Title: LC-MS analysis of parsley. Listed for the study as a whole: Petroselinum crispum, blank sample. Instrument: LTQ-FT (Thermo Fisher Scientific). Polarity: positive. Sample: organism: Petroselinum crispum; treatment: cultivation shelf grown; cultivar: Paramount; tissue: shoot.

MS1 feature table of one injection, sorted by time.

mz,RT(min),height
670.2339,41.85,2.2e5
745.2909,41.85,2.1e5
419.1906,41.85,1.5e5
711.1775,41.85,1.4e5
707.1255,41.85,1.4e5
365.0630,41.85,1.2e5
489.1596,41.85,1.2e5
325.1132,41.85,1.0e5
372.1652,41.85,8.9e4
551.2101,41.85,8.1e4
680.1623,41.85,7.2e4
383.1693,41.85,6.6e4
1127.6210,41.85,4.6e4
1003.2699,41.85,4.6e4
464.2497,41.85,4.5e4
967.4144,41.85,4.2e4
539.3437,41.85,3.5e4
518.4627,41.85,3.2e4
762.3179,41.91,2.1e5
608.2179,41.91,1.3e5
675.1889,41.91,1.1e5
680.1700,41.91,7.5e4
706.1192,41.91,7.5e4
427.2168,41.91,7.2e4
799.2183,41.91,5.6e4
421.0455,41.91,4.3e4
445.1336,42.00,9.3e4
616.2609,42.00,5.3e4
490.2283,42.00,5.0e4
518.2575,42.00,3.1e4
430.1343,42.07,1.9e5
249.0606,42.07,6.2e4
443.1899,42.16,2.2e5
339.1065,42.16,1.1e5
425.0923,42.16,4.8e4
249.2059,42.16,2.5e4
385.1854,42.25,1.5e5
482.2592,42.25,1.3e5
373.1492,42.25,8.0e4
463.2157,42.25,2.5e4
433.1662,42.25,2.4e4
653.2818,42.35,2.2e5
727.2109,42.35,1.7e5
651.2527,42.35,5.2e4
585.2383,42.41,8.2e4
342.2118,42.48,1.4e5
484.2749,42.48,1.2e5
449.2382,42.48,1.1e5
445.2065,42.48,7.9e4
363.1416,42.48,5.1e4
361.1386,42.48,4.6e4
467.2498,42.48,2.6e4
485.1987,42.48,2.4e4
265.1440,42.48,2.3e4
480.2437,42.53,1.7e5
513.2542,42.53,1.5e5
456.1791,42.53,1.3e5
534.2112,42.53,9.2e4
283.1537,42.53,6.2e4
501.1720,42.53,4.4e4
643.2846,42.53,2.8e4
610.5703,42.59,3.1e4
614.3009,42.65,1.1e5
519.2115,42.65,6.4e4
589.2166,42.65,4.9e4
420.1867,42.65,4.7e4
690.0472,42.65,4.2e4
846.0673,42.65,4.0e4
640.7152,42.70,2.2e5
1281.4345,42.70,1.4e5
1120.6022,42.70,4.6e4
839.1715,42.70,4.5e4
563.8356,42.70,4.0e4
451.1796,42.70,4.0e4
393.1178,42.75,1.4e5
369.1178,42.75,1.1e5
613.1714,42.75,8.4e4
645.1095,42.75,6.9e4
823.3331,42.75,4.7e4
339.0921,42.75,3.5e4
532.1998,42.75,3.2e4
411.1292,42.79,1.9e5
1093.3773,42.79,1.7e5
629.1460,42.79,1.3e5
311.1276,42.83,1.9e5
341.1382,42.83,1.5e5
699.2762,42.83,1.1e5
614.2888,42.83,1.1e5
377.1806,42.83,1.0e5
323.1273,42.83,9.4e4
750.2062,42.83,7.7e4
396.1941,42.83,6.8e4
412.2179,42.83,6.0e4
669.2740,42.83,4.9e4
614.7393,42.89,6.4e4
437.2194,42.89,4.4e4
441.2332,42.95,1.4e5
1160.3804,42.95,1.1e5
603.1914,42.95,7.4e4
433.1702,42.95,6.3e4
560.3221,42.95,5.9e4
862.4291,42.95,5.9e4
1124.1173,42.95,5.6e4
1120.6165,42.95,5.6e4
677.0216,42.95,5.6e4
561.1971,42.95,4.9e4
321.0791,42.95,4.7e4
748.6430,42.95,4.3e4
518.8364,42.95,3.5e4
690.5570,42.95,2.6e4
488.1768,43.01,1.4e5
307.1022,43.01,1.0e5
778.2187,43.01,6.9e4
771.3993,43.01,5.6e4
1122.3643,43.01,3.4e4
513.2533,43.08,1.2e5
472.1527,43.08,1.1e5
523.2179,43.08,5.5e4
861.4292,43.15,1.2e5
585.2393,43.15,6.7e4
309.1895,43.15,3.2e4
697.1982,43.32,2.1e5
752.1855,43.32,9.3e4
473.2036,43.32,5.7e4
415.1594,43.41,1.7e5
475.2163,43.41,1.6e5
457.2419,43.41,7.3e4
412.2173,43.41,7.1e4
467.2488,43.48,1.9e5
434.2017,43.48,1.4e5
501.2320,43.48,1.1e5
399.1650,43.48,8.2e4
455.1313,43.48,5.4e4
962.2411,43.48,5.0e4
462.2313,43.48,4.1e4
551.2349,43.48,3.4e4
499.1806,43.54,1.9e5
385.1489,43.54,1.2e5
605.1710,43.54,9.2e4
395.0736,43.54,6.5e4
586.2471,43.54,5.2e4
562.9519,43.54,5.2e4
701.1950,43.61,1.7e5
339.1064,43.61,1.4e5
547.2023,43.61,1.1e5
747.0899,43.61,3.8e4
959.6826,43.61,3.8e4
517.2015,43.61,3.7e4
1078.3042,43.68,2.1e5
1064.3297,43.68,1.8e5
503.1896,43.68,1.4e5
377.1798,43.68,4.6e4
859.4185,43.76,9.6e4
685.4006,43.76,5.6e4
362.1102,43.76,4.3e4
516.2015,43.83,2.0e5
423.1285,43.83,1.3e5
456.1801,43.83,1.2e5
539.3427,43.83,1.0e5
417.1752,43.83,4.4e4
611.2341,43.91,9.6e4
558.1954,43.91,4.2e4
699.2636,44.01,1.7e5
513.2533,44.01,8.0e4
709.2712,44.01,6.5e4
861.4265,44.01,5.0e4
711.2868,44.09,1.8e5
776.2365,44.09,1.3e5
472.1732,44.09,6.8e4
482.2576,44.09,4.6e4
475.1450,44.09,3.7e4
563.8364,44.09,3.7e4
1065.2751,44.09,3.7e4
947.4352,44.09,3.5e4
453.2339,44.09,2.7e4
497.1136,44.16,2.3e5
659.1825,44.16,1.8e5
436.2175,44.16,1.8e5
401.1805,44.16,1.7e5
478.1565,44.16,1.1e5
715.1482,44.16,8.7e4
429.1390,44.16,8.3e4
419.1908,44.16,8.1e4
479.1027,44.16,8.0e4
515.1239,44.16,7.7e4
725.1546,44.16,6.8e4
633.2369,44.16,5.4e4
653.2849,44.16,5.2e4
472.2370,44.16,5.0e4
383.1708,44.16,4.5e4
449.1081,44.16,2.9e4
464.2472,44.16,2.6e4
457.1506,44.16,2.5e4
635.2714,44.24,8.7e4
615.2648,44.24,6.1e4
617.2599,44.24,4.6e4
380.1904,44.24,4.0e4
387.2028,44.24,2.4e4
450.5067,44.24,2.3e4
363.1652,44.29,1.1e5
